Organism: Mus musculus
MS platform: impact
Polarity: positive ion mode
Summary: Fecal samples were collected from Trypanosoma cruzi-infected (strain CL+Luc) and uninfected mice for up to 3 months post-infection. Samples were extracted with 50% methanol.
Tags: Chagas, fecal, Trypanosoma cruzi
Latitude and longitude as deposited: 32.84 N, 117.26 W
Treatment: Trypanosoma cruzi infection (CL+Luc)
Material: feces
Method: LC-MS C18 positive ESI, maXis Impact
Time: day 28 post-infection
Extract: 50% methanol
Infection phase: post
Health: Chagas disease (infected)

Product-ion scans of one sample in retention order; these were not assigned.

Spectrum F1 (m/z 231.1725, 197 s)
[[72.0862, 100]; [86.1011, 33]; [132.1048, 18]]

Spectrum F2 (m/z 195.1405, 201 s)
[[135.1202, 100]; [93.0746, 45]; [107.0895, 33]; [133.1053, 20]; [79.0588, 18]; [91.0580, 16]; [105.0737, 11]; [105.0480, 10]; [95.0528, 9]; [135.0477, 7]]

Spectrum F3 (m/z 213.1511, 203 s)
[[135.1204, 100]; [133.1050, 35]; [93.0743, 27]; [107.0901, 22]; [105.0740, 14]; [79.0601, 11]; [91.0592, 10]; [109.0697, 9]; [151.1162, 9]; [105.0499, 8]]

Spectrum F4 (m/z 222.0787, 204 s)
[[162.0583, 100]; [144.0484, 17]; [134.0640, 11]; [163.0620, 7]; [116.0534, 7]; [148.0430, 7]]

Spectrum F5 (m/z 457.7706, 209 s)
[[86.1015, 100]; [136.0793, 53]; [185.1680, 50]; [120.0840, 40]; [110.0757, 39]; [129.1061, 37]; [147.1171, 32]; [70.0710, 31]; [157.1373, 28]; [183.1532, 27]]

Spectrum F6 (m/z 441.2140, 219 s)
[[441.2151, 100]; [229.1563, 68]; [120.0846, 66]; [225.0940, 58]; [147.0474, 52]; [86.1009, 43]; [285.1138, 35]; [98.0648, 31]; [267.1047, 29]; [157.1114, 28]]

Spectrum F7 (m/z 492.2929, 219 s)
[[86.1011, 100]; [120.0845, 88]; [136.0800, 70]; [169.1371, 69]; [201.1273, 69]; [129.1064, 58]; [145.0634, 46]; [199.1484, 37]; [197.1319, 36]; [72.0863, 30]]

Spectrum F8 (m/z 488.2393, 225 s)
[[166.0527, 100]; [488.2389, 25]; [138.0591, 18]; [295.1673, 15]; [120.0844, 14]; [167.0557, 11]; [126.0575, 9]; [86.1008, 8]; [122.0644, 8]; [108.0480, 7]]

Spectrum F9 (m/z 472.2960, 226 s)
[[120.0848, 100]; [187.1470, 95]; [86.1011, 73]; [215.1426, 55]; [159.0799, 47]; [116.0740, 40]; [130.0532, 31]; [102.0592, 30]; [263.1410, 28]; [187.0739, 27]]

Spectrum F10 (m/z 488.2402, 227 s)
[[166.0533, 100]; [243.0909, 82]; [86.1014, 70]; [120.0844, 64]; [243.1370, 48]; [488.2393, 28]; [244.0915, 27]; [199.1821, 26]; [159.0948, 23]; [197.1313, 23]]

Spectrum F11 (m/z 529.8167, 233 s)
[[527.2032, 100]; [199.1837, 85]; [86.1011, 70]; [120.0839, 68]; [450.2989, 62]; [156.0801, 55]; [180.1052, 47]; [155.0845, 43]; [136.0793, 38]; [528.2055, 38]]

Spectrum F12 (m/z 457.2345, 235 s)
[[206.1201, 100]; [309.1834, 49]; [229.1570, 31]; [126.0955, 29]; [144.1055, 24]; [107.0532, 22]; [292.1572, 19]; [291.1724, 15]; [180.1044, 14]; [143.1214, 13]]

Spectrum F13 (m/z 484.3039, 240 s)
[[484.3039, 100]; [110.0757, 31]; [156.0805, 28]; [438.2974, 27]; [120.0851, 10]; [439.2973, 10]; [482.2873, 8]; [466.2918, 6]; [440.3109, 4]; [180.1060, 4]]

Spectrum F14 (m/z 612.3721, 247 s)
[[157.1368, 100]; [242.1521, 78]; [185.1314, 55]; [86.1009, 38]; [327.2415, 33]; [227.1049, 32]; [270.1835, 30]; [340.1888, 24]; [478.2627, 24]; [318.1798, 24]]

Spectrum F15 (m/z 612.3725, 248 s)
[[466.2347, 100]; [467.2397, 72]; [468.2485, 40]; [157.1367, 40]; [591.3184, 32]; [242.1515, 30]; [478.2620, 25]; [536.2649, 24]; [343.1666, 22]; [185.1319, 21]]

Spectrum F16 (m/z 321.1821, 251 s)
[[150.0945, 100]; [136.0795, 87]; [108.0851, 83]; [168.1050, 74]; [178.0892, 49]; [148.0786, 45]; [126.0950, 31]; [196.1005, 27]; [166.0901, 22]; [194.0834, 21]]

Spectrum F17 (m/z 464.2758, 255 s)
[[187.1474, 100]; [156.0796, 80]; [110.0744, 47]; [357.1093, 16]; [188.1498, 16]; [422.3036, 16]; [120.0835, 15]; [180.1041, 13]; [391.2310, 12]; [215.1420, 11]]

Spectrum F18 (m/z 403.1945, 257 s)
[[331.1735, 100]; [403.1952, 82]; [332.1772, 16]; [273.1709, 12]; [357.1591, 12]; [345.1904, 10]]

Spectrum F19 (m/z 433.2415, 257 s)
[[361.2206, 100]; [433.2411, 89]; [362.2242, 23]; [247.0872, 4]]

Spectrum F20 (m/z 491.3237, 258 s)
[[185.1674, 100]; [86.1013, 74]; [184.0768, 72]; [213.1619, 62]; [279.1726, 53]; [120.0841, 44]; [233.1657, 34]; [199.1827, 22]; [166.0881, 20]; [261.1611, 17]]

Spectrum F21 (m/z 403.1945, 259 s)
[[331.1747, 100]; [403.1934, 86]; [332.1759, 25]; [345.1888, 13]; [357.1581, 12]; [273.1679, 11]; [401.2824, 9]; [121.1044, 7]; [120.0846, 6]; [215.1420, 6]]

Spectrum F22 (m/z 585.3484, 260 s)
[[343.1667, 100]; [157.1011, 96]; [185.0952, 69]; [559.3562, 52]; [399.1891, 48]; [312.1573, 45]; [169.1369, 36]; [175.1211, 30]; [284.1618, 24]; [498.2545, 23]]

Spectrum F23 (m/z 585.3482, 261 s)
[[343.1669, 100]; [157.1005, 35]; [185.0954, 28]; [399.1890, 20]; [559.3577, 17]; [312.1560, 17]; [169.1370, 15]; [175.1219, 10]; [585.3486, 9]; [344.1731, 8]]

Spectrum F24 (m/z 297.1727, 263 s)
[[285.1618, 100]; [164.0741, 36]; [211.1259, 31]; [124.0792, 30]; [126.0947, 26]; [286.1669, 23]; [83.0903, 23]; [271.1441, 22]; [136.0795, 22]; [270.1378, 21]]

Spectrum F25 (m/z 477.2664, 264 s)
[[477.2658, 100]; [405.2472, 82]; [406.2515, 23]; [351.1854, 18]; [369.1951, 11]; [156.0789, 8]; [247.0865, 8]; [352.1909, 7]; [180.1046, 7]; [120.0855, 7]]

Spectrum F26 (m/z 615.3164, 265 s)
[[615.3135, 100]; [462.2670, 61]; [492.2476, 47]; [536.2379, 43]; [490.2315, 41]; [491.2363, 38]; [365.1468, 37]; [613.3011, 35]; [366.1539, 27]; [202.0865, 27]]

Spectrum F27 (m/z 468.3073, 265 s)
[[156.0802, 100]; [466.2915, 74]; [468.3063, 72]; [110.0743, 48]; [420.2878, 35]; [422.2982, 23]; [385.0342, 18]; [157.0819, 11]; [421.2922, 9]; [423.3022, 9]]

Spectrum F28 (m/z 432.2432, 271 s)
[[118.0906, 100]; [120.0675, 11]; [414.2288, 11]; [119.0929, 10]; [109.1060, 6]; [135.1194, 6]; [304.1223, 6]; [120.0851, 6]; [146.0304, 5]; [293.2171, 5]]

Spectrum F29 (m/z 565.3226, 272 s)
[[565.3212, 100]; [563.3530, 41]; [493.2993, 37]; [443.2121, 35]; [259.1668, 26]; [425.2026, 20]; [541.1755, 12]; [494.3046, 11]; [444.2146, 10]; [311.1792, 10]]

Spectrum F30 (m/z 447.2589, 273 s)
[[375.2362, 100]; [447.2573, 92]; [376.2401, 21]; [124.0795, 20]; [140.1109, 17]; [253.1949, 9]; [134.0303, 5]; [156.0808, 4]; [110.0746, 4]; [445.2610, 4]]

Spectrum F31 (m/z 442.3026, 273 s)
[[375.2378, 100]; [124.0792, 42]; [131.0737, 42]; [177.0572, 29]; [140.1108, 29]; [253.1916, 16]; [103.0789, 14]; [130.0892, 14]; [228.0483, 9]; [439.3200, 8]]

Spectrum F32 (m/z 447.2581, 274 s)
[[375.2367, 100]; [447.2584, 85]; [376.2401, 21]; [124.0793, 18]; [140.1107, 14]; [253.1937, 7]; [110.0751, 5]]

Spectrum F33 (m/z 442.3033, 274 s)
[[375.2370, 100]; [131.0743, 69]; [228.0497, 32]; [140.1105, 32]; [124.0809, 30]; [253.1918, 24]; [103.0796, 19]; [177.0582, 17]; [120.0856, 14]; [111.0602, 13]]

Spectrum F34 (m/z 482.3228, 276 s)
[[156.0805, 100]; [110.0754, 58]; [482.3228, 43]; [359.1620, 21]; [480.3055, 15]; [358.1554, 8]; [131.0737, 8]; [157.0837, 8]; [360.1643, 7]; [180.1048, 6]]

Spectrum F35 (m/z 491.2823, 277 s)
[[491.2827, 100]; [419.2613, 77]; [420.2667, 17]; [369.1970, 6]; [351.1851, 6]; [149.0989, 3]]

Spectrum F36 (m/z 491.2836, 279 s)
[[491.2832, 100]; [419.2630, 63]; [367.1310, 27]; [368.1366, 17]; [420.2654, 16]; [180.1044, 15]; [204.0681, 15]; [369.1437, 13]; [369.1957, 8]; [351.1870, 6]]

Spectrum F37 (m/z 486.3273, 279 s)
[[359.1607, 100]; [419.2609, 73]; [331.1678, 44]; [131.0737, 35]; [360.1646, 24]; [369.1958, 17]; [110.0750, 16]; [180.1031, 16]; [156.0804, 16]; [120.0837, 16]]

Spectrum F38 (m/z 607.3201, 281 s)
[[180.1049, 100]; [358.1896, 56]; [303.1720, 48]; [357.1820, 47]; [359.1939, 15]; [482.2304, 14]; [482.2645, 13]; [483.2742, 12]; [181.1091, 10]; [484.2776, 9]]

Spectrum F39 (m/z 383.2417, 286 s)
[[182.0533, 100]; [383.2410, 84]; [250.1141, 64]; [381.2603, 37]; [194.0532, 30]; [381.2271, 29]; [121.1054, 10]; [251.1151, 9]; [367.1829, 9]; [105.0743, 9]]

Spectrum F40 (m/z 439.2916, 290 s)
[[131.0737, 100]; [123.0487, 41]; [277.1822, 36]; [85.0328, 18]; [103.0798, 17]; [249.1860, 11]; [144.0481, 11]; [439.2861, 10]; [379.2091, 9]; [437.2475, 9]]

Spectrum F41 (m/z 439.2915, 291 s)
[[131.0748, 100]; [103.0798, 29]; [123.0474, 21]; [277.1810, 14]; [144.0491, 9]; [85.0330, 9]; [132.0783, 7]; [137.0645, 7]; [189.1159, 7]; [439.2860, 7]]

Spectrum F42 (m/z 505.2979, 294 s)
[[505.2985, 100]; [433.2765, 63]; [434.2805, 16]; [355.2644, 13]; [373.2729, 4]; [503.3003, 3]]

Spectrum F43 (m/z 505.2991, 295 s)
[[505.2986, 100]; [433.2785, 55]; [434.2820, 13]; [355.2654, 9]; [503.2999, 4]; [356.2680, 3]; [503.3342, 3]]

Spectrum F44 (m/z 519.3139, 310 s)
[[519.3144, 100]; [447.2933, 68]; [448.2969, 18]; [517.3498, 3]]

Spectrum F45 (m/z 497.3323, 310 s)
[[131.0737, 100]; [149.0991, 41]; [103.0801, 21]; [189.1310, 10]; [159.1194, 8]; [465.2546, 8]; [175.1126, 7]; [448.2486, 7]; [109.1058, 7]; [495.3072, 6]]

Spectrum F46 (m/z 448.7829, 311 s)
[[124.0794, 100]; [140.1102, 72]; [447.2434, 54]; [446.2659, 47]; [253.1919, 35]; [355.2649, 19]; [429.2332, 17]; [125.0825, 10]; [159.1197, 8]; [141.1130, 8]]

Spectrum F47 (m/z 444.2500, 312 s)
[[138.0949, 100]; [124.0793, 75]; [140.1107, 58]; [251.1769, 56]; [253.1936, 25]; [444.2516, 22]; [122.0639, 21]; [207.1529, 16]; [139.0997, 13]; [235.1462, 9]]

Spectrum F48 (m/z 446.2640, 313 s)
[[138.0947, 100]; [124.0798, 50]; [140.1108, 48]; [251.1776, 47]; [446.2677, 25]; [253.1939, 24]; [207.1522, 23]; [122.0641, 20]; [444.2488, 14]; [355.2655, 10]]

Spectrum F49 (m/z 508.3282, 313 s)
[[312.1983, 100]; [505.3364, 54]; [245.1548, 53]; [287.1651, 49]; [355.2675, 44]; [344.2224, 44]; [258.1888, 36]; [313.2020, 35]; [330.2068, 29]; [390.2272, 27]]

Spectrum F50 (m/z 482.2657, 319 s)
[[335.1909, 100]; [353.2015, 65]; [176.1101, 30]; [317.1808, 29]; [289.1926, 28]; [336.1946, 19]; [158.1003, 11]; [188.1456, 11]; [354.2053, 10]; [245.1678, 7]]

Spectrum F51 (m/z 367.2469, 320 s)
[[367.2469, 100]; [365.2282, 17]; [332.2990, 15]; [240.2367, 12]; [350.3022, 9]; [277.1498, 8]; [157.1061, 7]; [119.0900, 6]; [107.0916, 6]; [365.1928, 6]]

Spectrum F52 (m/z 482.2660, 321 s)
[[335.1911, 100]; [353.2016, 68]; [317.1813, 28]; [336.1944, 16]; [241.1570, 11]; [176.1105, 10]; [289.1925, 9]; [354.2057, 8]; [318.1854, 7]; [158.0984, 5]]

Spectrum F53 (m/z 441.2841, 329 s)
[[335.1920, 100]; [441.2832, 78]; [353.2010, 53]; [317.1792, 23]; [149.1003, 21]; [336.1974, 12]; [439.2716, 11]; [354.2025, 10]; [189.1307, 9]; [121.1062, 8]]

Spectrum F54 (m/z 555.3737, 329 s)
[[131.0741, 100]; [455.3133, 33]; [277.0907, 21]; [103.0796, 17]; [132.0773, 16]; [523.3569, 10]; [456.3150, 7]; [553.2566, 7]; [117.0953, 5]; [213.1625, 5]]

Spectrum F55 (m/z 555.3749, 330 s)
[[131.0742, 100]; [103.0798, 18]; [277.0904, 17]; [455.3144, 14]; [117.0952, 9]; [523.3563, 7]; [132.0779, 6]; [175.1367, 5]; [449.2627, 5]; [553.2537, 5]]

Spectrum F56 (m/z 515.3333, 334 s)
[[515.3337, 100]; [449.2572, 66]; [431.2482, 20]; [465.2520, 20]; [180.1044, 18]; [513.3179, 16]; [467.2692, 11]; [450.2593, 9]; [447.2400, 8]; [413.2367, 7]]

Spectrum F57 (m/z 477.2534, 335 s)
[[449.2583, 100]; [431.2473, 40]; [450.2615, 31]; [432.2506, 14]; [413.2370, 12]; [451.2626, 5]; [149.0999, 4]]

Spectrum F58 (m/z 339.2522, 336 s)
[[228.0499, 100]; [180.1039, 90]; [339.2490, 81]; [242.0723, 39]; [206.0524, 26]; [282.0282, 22]; [224.0632, 19]; [321.2289, 18]; [229.0531, 16]; [95.0896, 14]]

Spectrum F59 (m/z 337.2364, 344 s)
[[337.2364, 100]; [283.0607, 10]; [335.2204, 6]; [282.0308, 3]; [165.0192, 3]; [95.0908, 3]; [173.1394, 3]; [321.2603, 2]; [107.0920, 2]; [123.1197, 2]]

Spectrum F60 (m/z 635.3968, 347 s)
[[635.3972, 100]; [563.3766, 23]; [564.3801, 7]; [565.3838, 1]]

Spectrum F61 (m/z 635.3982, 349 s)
[[635.3979, 100]; [563.3765, 18]; [564.3812, 6]; [565.3837, 1]; [131.0737, 1]]

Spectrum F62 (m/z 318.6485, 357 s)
[[282.0311, 100]; [264.0202, 55]; [256.0510, 31]; [238.0414, 29]; [220.0311, 28]; [246.0089, 26]; [202.0200, 21]; [210.0466, 17]; [300.0405, 16]; [145.1051, 15]]

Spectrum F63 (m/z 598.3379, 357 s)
[[162.0586, 100]; [208.0636, 92]; [355.2654, 57]; [190.0528, 53]; [356.2681, 16]; [163.0620, 12]; [209.0664, 12]; [191.0563, 7]; [245.1565, 4]]

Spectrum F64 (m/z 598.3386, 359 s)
[[162.0583, 100]; [208.0631, 77]; [355.2642, 57]; [190.0527, 49]; [356.2684, 16]; [209.0653, 10]; [163.0615, 10]; [191.0559, 6]; [245.1560, 4]]

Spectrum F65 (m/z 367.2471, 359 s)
[[367.2462, 100]; [282.0312, 70]; [264.0208, 35]; [355.2637, 32]; [365.2321, 16]; [365.2632, 14]; [246.0126, 12]; [356.2658, 10]; [268.2671, 9]; [85.0343, 9]]

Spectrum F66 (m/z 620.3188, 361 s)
[[230.0450, 100]; [620.3193, 77]; [413.2666, 28]; [231.0468, 11]; [414.2720, 9]; [162.0582, 5]; [208.0619, 5]]

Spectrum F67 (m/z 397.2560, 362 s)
[[397.2534, 100]; [353.1982, 13]; [315.2308, 13]; [135.1222, 11]; [284.1253, 11]; [371.2171, 10]; [145.1076, 9]; [123.1207, 8]; [395.2449, 8]; [107.0887, 8]]

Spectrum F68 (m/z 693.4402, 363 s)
[[693.4395, 100]; [621.4191, 10]; [622.4221, 3]; [131.0726, 1]; [367.2434, 1]; [623.4216, 1]]

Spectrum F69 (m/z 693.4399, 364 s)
[[693.4401, 100]; [621.4187, 10]; [622.4222, 3]; [131.0745, 1]; [623.4249, 1]; [305.2142, 1]]

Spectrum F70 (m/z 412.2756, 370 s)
[[357.2812, 100]; [358.2836, 22]; [215.1827, 15]; [149.1359, 14]; [147.1203, 13]; [135.1211, 12]; [161.1364, 11]; [247.1712, 10]; [95.0910, 10]; [261.1874, 9]]

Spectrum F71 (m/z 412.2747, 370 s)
[[357.2798, 100]; [358.2834, 25]; [147.1205, 19]; [149.1362, 16]; [161.1358, 15]; [215.1819, 14]; [247.1705, 13]; [195.1407, 12]; [135.1200, 12]; [221.1557, 11]]

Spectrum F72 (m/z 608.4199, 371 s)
[[357.2800, 100]; [449.2575, 38]; [358.2830, 28]; [447.2421, 16]; [431.2474, 15]; [467.2684, 15]; [450.2621, 12]; [432.2505, 6]; [448.2453, 6]; [247.1713, 5]]

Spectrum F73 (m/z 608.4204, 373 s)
[[357.2809, 100]; [449.2590, 42]; [358.2828, 33]; [431.2461, 18]; [467.2689, 17]; [447.2415, 14]; [450.2613, 13]; [149.1354, 8]; [605.3318, 6]; [468.2741, 6]]

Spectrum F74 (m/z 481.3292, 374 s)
[[481.3298, 100]; [306.2816, 14]; [397.2715, 9]; [437.2666, 5]; [307.2834, 4]; [398.2768, 3]; [149.0991, 3]; [450.2632, 3]; [191.1074, 3]; [438.2643, 2]]

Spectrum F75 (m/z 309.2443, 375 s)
[[266.0355, 100]; [248.0255, 68]; [238.0413, 38]; [220.0305, 36]; [123.0472, 27]; [240.0564, 26]; [222.0474, 25]; [230.0148, 23]; [202.0210, 23]; [204.0354, 20]]

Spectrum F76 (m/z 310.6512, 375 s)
[[266.0362, 100]; [248.0257, 72]; [238.0403, 42]; [123.0482, 38]; [230.0160, 36]; [220.0299, 32]; [240.0571, 25]; [202.0206, 23]; [222.0464, 22]; [186.0250, 19]]

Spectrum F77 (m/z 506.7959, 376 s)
[[355.2647, 100]; [266.0354, 93]; [248.0248, 48]; [357.2816, 46]; [356.2677, 32]; [449.2613, 24]; [230.0140, 19]; [447.2437, 18]; [429.2306, 16]; [247.1716, 14]]

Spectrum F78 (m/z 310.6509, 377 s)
[[266.0357, 100]; [248.0256, 64]; [238.0410, 40]; [220.0309, 33]; [123.0474, 33]; [230.0155, 26]; [202.0211, 24]; [240.0563, 21]; [186.0257, 21]; [222.0467, 18]]

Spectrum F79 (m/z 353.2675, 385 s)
[[353.2673, 100]; [179.0368, 97]; [93.0749, 11]; [135.1210, 11]; [180.0394, 10]; [147.1185, 10]; [133.1040, 8]; [107.0895, 7]; [351.2482, 7]; [109.1051, 6]]

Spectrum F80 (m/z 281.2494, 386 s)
[[184.0756, 100]; [104.1113, 60]; [136.9339, 54]; [154.9447, 38]; [125.0029, 36]; [198.9707, 35]; [216.9810, 35]; [131.0054, 33]; [172.9570, 31]; [162.9485, 29]]

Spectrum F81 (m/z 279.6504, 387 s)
[[184.0764, 100]; [104.1119, 47]; [198.9726, 31]; [180.9600, 30]; [131.0054, 30]; [95.0901, 28]; [162.9517, 26]; [81.0747, 25]; [228.9806, 21]; [156.8940, 21]]

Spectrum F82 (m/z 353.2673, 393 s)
[[353.2676, 100]; [351.2523, 92]; [325.2049, 31]; [351.1866, 24]; [179.0373, 21]; [333.1747, 20]; [343.2188, 14]; [307.1935, 11]; [326.2086, 10]; [121.0326, 9]]

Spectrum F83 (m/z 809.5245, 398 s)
[[809.5240, 100]; [737.5020, 4]; [483.3085, 2]; [131.0741, 2]; [738.5063, 1]; [351.2522, 1]]

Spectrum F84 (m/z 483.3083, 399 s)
[[483.3079, 100]; [481.3267, 91]; [308.2985, 13]; [333.2424, 11]; [446.2848, 8]; [149.0988, 7]; [159.1207, 5]; [397.2715, 5]; [309.2995, 4]; [446.7889, 4]]

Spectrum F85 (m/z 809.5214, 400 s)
[[809.5235, 100]; [737.4998, 3]; [131.0737, 2]; [481.3314, 1]; [738.5066, 1]; [351.2530, 1]; [483.3164, 1]; [353.1993, 1]; [335.1947, 1]; [482.3268, 1]]

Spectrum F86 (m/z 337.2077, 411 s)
[[337.2061, 100]; [123.0478, 75]; [319.1966, 30]; [305.2119, 14]; [180.1084, 11]; [301.1596, 9]; [277.2211, 8]; [320.2024, 6]; [124.0516, 6]; [242.0703, 5]]

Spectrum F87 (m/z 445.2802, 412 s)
[[445.2791, 100]; [409.2670, 23]; [149.1007, 23]; [201.0992, 17]; [189.1282, 13]; [409.7692, 13]; [174.0958, 10]; [230.1178, 10]; [147.1166, 9]; [159.1210, 8]]

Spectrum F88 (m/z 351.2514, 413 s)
[[351.2517, 100]; [349.2360, 100]; [123.0467, 11]; [337.1998, 10]; [177.1069, 10]; [335.1900, 9]; [121.0329, 8]; [167.0393, 7]; [197.0471, 7]; [261.1001, 6]]

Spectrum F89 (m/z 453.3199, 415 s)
[[453.3190, 100]; [115.0403, 18]; [137.0644, 6]; [357.2799, 3]; [123.0481, 3]; [450.3602, 3]; [95.0894, 3]; [361.2758, 3]; [135.1199, 2]; [85.0342, 2]]

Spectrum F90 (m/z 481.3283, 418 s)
[[481.3301, 100]; [317.2443, 7]; [224.0939, 6]; [293.2734, 4]; [479.3192, 3]; [318.2516, 3]; [184.0772, 3]; [187.0367, 2]; [479.2736, 2]; [149.0998, 2]]

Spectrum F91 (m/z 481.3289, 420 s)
[[481.3284, 100]; [317.2446, 8]; [224.0941, 6]; [479.3119, 5]; [293.2691, 5]; [104.1125, 4]; [124.0795, 4]; [479.2768, 4]; [184.0750, 3]; [445.7827, 3]]

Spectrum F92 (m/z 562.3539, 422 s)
[[562.3528, 100]; [526.3425, 27]; [526.8453, 22]; [131.0737, 16]; [527.3480, 7]; [230.1224, 5]; [146.0634, 4]; [259.1416, 3]; [201.1004, 3]; [509.3139, 3]]

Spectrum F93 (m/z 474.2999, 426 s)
[[474.3002, 100]; [438.2889, 39]; [438.7916, 22]; [439.2950, 6]; [181.0846, 5]; [201.1006, 4]; [131.0718, 4]; [194.1026, 3]; [259.1405, 3]; [165.0942, 3]]

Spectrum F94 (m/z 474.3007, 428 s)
[[474.3003, 100]; [438.2906, 37]; [438.7942, 20]; [439.2893, 9]; [230.1197, 6]; [165.0916, 5]; [131.0762, 5]; [201.1000, 4]; [181.0844, 4]; [149.1017, 4]]

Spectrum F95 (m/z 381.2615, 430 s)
[[123.0476, 100]; [361.2741, 12]; [381.2603, 10]; [333.2802, 9]; [124.0512, 7]; [149.0645, 6]; [137.0653, 4]]

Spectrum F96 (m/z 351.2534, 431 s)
[[123.0478, 100]; [351.2509, 22]; [124.0493, 11]; [319.2247, 10]; [137.0623, 9]; [121.0342, 8]; [349.2407, 7]; [349.2674, 6]; [151.0771, 5]; [69.0774, 4]]

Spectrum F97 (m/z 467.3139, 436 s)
[[467.3132, 100]; [317.2466, 17]; [465.2993, 3]; [318.2504, 2]; [151.0799, 2]; [339.2227, 1]; [194.1285, 1]; [357.2819, 1]; [135.1207, 1]]

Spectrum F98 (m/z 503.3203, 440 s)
[[503.3205, 100]; [467.3095, 39]; [467.8141, 25]; [468.3143, 11]; [131.0735, 6]; [501.3893, 4]; [500.3761, 3]; [501.3124, 3]; [194.1083, 2]; [259.1396, 2]]

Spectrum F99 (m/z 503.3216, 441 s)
[[503.3215, 100]; [467.3120, 50]; [467.8127, 32]; [131.0734, 10]; [468.3160, 7]; [500.3748, 5]; [501.3547, 5]; [501.3137, 4]; [468.8185, 3]; [259.1407, 3]]

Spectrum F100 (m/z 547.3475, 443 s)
[[547.3474, 100]; [117.0947, 4]; [523.3264, 4]; [505.3204, 3]; [511.8489, 2]; [375.2021, 2]; [184.0751, 2]; [433.2413, 2]; [511.3330, 2]; [313.2049, 2]]

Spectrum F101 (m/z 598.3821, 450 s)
[[598.3812, 100]; [562.3700, 18]; [562.8704, 11]; [131.0734, 7]; [117.0932, 4]; [563.3753, 3]; [309.2429, 2]; [175.1393, 2]; [99.0844, 2]; [123.0506, 2]]

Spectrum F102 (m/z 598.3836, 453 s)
[[598.3819, 100]; [117.0948, 4]; [175.1373, 3]; [535.3093, 2]; [569.3838, 2]; [562.3827, 2]; [563.3771, 2]; [419.2235, 1]; [595.4563, 1]; [593.3521, 1]]

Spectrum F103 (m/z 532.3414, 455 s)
[[532.3417, 100]; [496.3309, 45]; [496.8344, 25]; [497.3374, 11]; [131.0748, 10]; [389.2589, 3]]

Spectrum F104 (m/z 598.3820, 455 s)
[[598.3818, 100]; [595.4526, 6]; [117.0943, 3]; [361.1828, 3]; [175.1364, 3]; [419.2285, 2]; [535.3051, 2]; [596.4615, 2]; [569.3807, 2]; [477.2704, 2]]

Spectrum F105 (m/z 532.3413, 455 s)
[[532.3411, 100]; [496.3315, 37]; [496.8320, 23]; [497.3370, 9]; [131.0732, 9]; [497.8344, 3]; [403.2324, 2]; [230.1196, 2]; [103.0808, 2]; [259.1385, 2]]

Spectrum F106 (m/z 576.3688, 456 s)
[[576.3671, 100]; [117.0949, 4]; [547.3685, 3]; [99.0843, 3]; [253.2199, 3]; [491.2809, 2]; [175.1371, 2]; [433.2404, 2]; [375.1984, 2]; [540.3551, 2]]

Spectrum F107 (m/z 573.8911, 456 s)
[[117.0946, 100]; [547.3644, 55]; [375.1966, 51]; [175.1354, 49]; [235.2088, 39]; [549.3219, 38]; [317.1578, 37]; [111.1208, 37]; [491.2772, 34]; [389.2472, 32]]

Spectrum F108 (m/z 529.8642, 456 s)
[[496.3283, 100]; [496.8306, 37]; [131.0737, 15]; [497.3340, 12]; [527.3333, 5]; [259.1380, 5]; [103.0784, 4]]

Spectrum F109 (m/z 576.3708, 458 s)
[[576.3690, 100]; [269.2517, 4]; [433.2476, 4]; [117.0941, 4]; [175.1344, 3]; [547.3773, 3]; [253.2183, 2]; [573.3597, 2]; [574.3805, 2]; [217.1951, 2]]

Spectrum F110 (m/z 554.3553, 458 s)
[[554.3562, 100]; [525.3481, 5]; [131.0733, 3]; [117.0956, 3]; [518.3533, 3]; [525.8506, 3]; [447.2607, 2]; [389.2251, 2]; [175.1335, 2]; [429.2906, 1]]

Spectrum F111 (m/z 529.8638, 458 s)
[[496.3309, 100]; [496.8319, 73]; [131.0751, 31]; [497.3323, 16]; [133.0897, 14]; [103.0801, 13]; [177.1150, 11]; [259.1397, 11]; [527.2903, 9]; [117.0944, 9]]

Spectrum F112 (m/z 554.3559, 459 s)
[[554.3548, 100]; [525.3535, 4]; [447.2644, 3]; [117.0952, 3]; [525.8585, 2]; [389.2166, 2]; [131.0734, 2]; [175.1008, 1]; [526.3565, 1]; [117.0590, 1]]

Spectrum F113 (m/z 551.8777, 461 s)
[[525.3540, 100]; [525.8577, 36]; [131.0727, 35]; [505.2927, 32]; [447.2598, 30]; [117.0959, 26]; [331.1728, 21]; [389.2183, 20]; [117.0595, 18]; [157.1080, 17]]

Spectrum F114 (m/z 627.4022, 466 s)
[[627.4022, 100]; [117.0942, 4]; [175.1362, 3]; [335.1902, 2]; [361.1826, 2]; [535.3109, 2]; [313.1989, 2]; [103.0428, 2]; [598.3984, 2]; [419.2236, 2]]

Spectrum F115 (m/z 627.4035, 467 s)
[[627.4011, 100]; [117.0947, 3]; [593.3503, 3]; [361.1823, 3]; [317.1835, 2]; [598.9050, 2]; [175.1364, 2]; [335.1907, 2]; [419.2276, 2]; [598.3978, 2]]

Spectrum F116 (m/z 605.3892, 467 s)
[[605.3881, 100]; [165.0941, 8]; [117.0950, 4]; [175.1356, 3]; [576.3831, 2]; [375.2007, 2]; [103.0441, 2]; [549.3236, 2]; [491.2802, 2]; [233.1768, 2]]

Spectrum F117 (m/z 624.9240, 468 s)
[[622.0302, 100]; [621.4122, 47]; [117.0939, 42]; [621.9178, 29]; [175.1355, 25]; [598.4039, 22]; [157.1246, 21]; [419.2267, 20]; [361.1862, 19]; [477.2647, 17]]

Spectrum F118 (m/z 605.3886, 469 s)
[[605.3882, 100]; [165.0937, 8]; [576.3845, 4]; [375.2010, 4]; [576.8906, 3]; [491.2822, 3]; [175.1356, 3]; [103.0420, 3]; [233.1777, 2]; [117.0964, 2]]
